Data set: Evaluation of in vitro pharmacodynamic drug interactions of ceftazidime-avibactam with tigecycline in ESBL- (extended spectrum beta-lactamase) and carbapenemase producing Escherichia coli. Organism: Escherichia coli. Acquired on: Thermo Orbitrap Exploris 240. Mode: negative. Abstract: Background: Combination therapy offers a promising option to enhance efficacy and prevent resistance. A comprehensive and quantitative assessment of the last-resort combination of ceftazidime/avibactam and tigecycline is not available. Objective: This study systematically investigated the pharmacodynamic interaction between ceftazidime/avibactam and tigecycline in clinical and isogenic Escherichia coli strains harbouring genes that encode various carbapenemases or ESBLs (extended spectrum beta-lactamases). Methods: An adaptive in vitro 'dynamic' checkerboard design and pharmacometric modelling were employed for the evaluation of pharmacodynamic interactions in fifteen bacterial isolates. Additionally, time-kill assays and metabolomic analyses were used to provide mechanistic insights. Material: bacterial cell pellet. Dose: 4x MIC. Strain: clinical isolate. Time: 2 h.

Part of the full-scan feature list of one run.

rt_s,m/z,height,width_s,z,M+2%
74,213.1497,2.2e5,11,-,-
74,160.9356,1.2e5,11,-,-
75,786.4682,8.1e4,4,-,-
75,172.1062,7.9e4,6,-,-
76,76.4999,4.4e5,5,-,-
76,253.1114,2.3e5,4,-,-
76,79.6145,1.6e5,4,-,-
76,770.4939,1.2e5,16,-,-
76,208.9347,1.2e5,13,-,-
76,76.6114,1.0e5,4,-,-
76,692.5138,1.0e5,16,-,-
76,363.1850,9.5e4,2,-,-
76,108.9963,7.9e4,5,-,-
76,172.9580,1.1e6,12,-,-
76,119.0171,7.8e5,21,-,-
76,94.9807,4.8e5,21,-,-
76,196.9944,4.8e5,13,-,-
76,100.9337,4.4e5,11,-,-
76,130.9443,3.1e5,13,-,-
76,154.9475,2.6e5,13,-,-
76,239.1263,1.7e5,4,-,-
76,328.1687,1.5e5,6,1,-
76,676.4915,1.0e5,17,1,-
76,197.9939,8.2e4,3,-,-
77,265.1479,8.3e5,22,-,-
77,452.2786,1.0e5,12,-,-
77,280.9975,9.6e4,11,-,-
77,316.9822,9.5e4,11,-,-
77,137.0357,9.3e4,5,-,-
77,182.9887,9.3e4,23,-,-
78,256.9611,7.0e5,12,-,-
78,131.0364,6.8e5,2,-,-
78,292.8916,3.8e5,13,-,-
78,116.0255,2.9e5,2,-,-
78,90.0098,2.8e5,2,-,-
78,694.9879,1.6e5,17,-,-
78,292.9459,1.5e5,13,-,-
78,257.9607,1.1e5,14,-,-
78,232.9247,9.8e5,13,-,-
78,293.1799,2.0e5,7,-,-
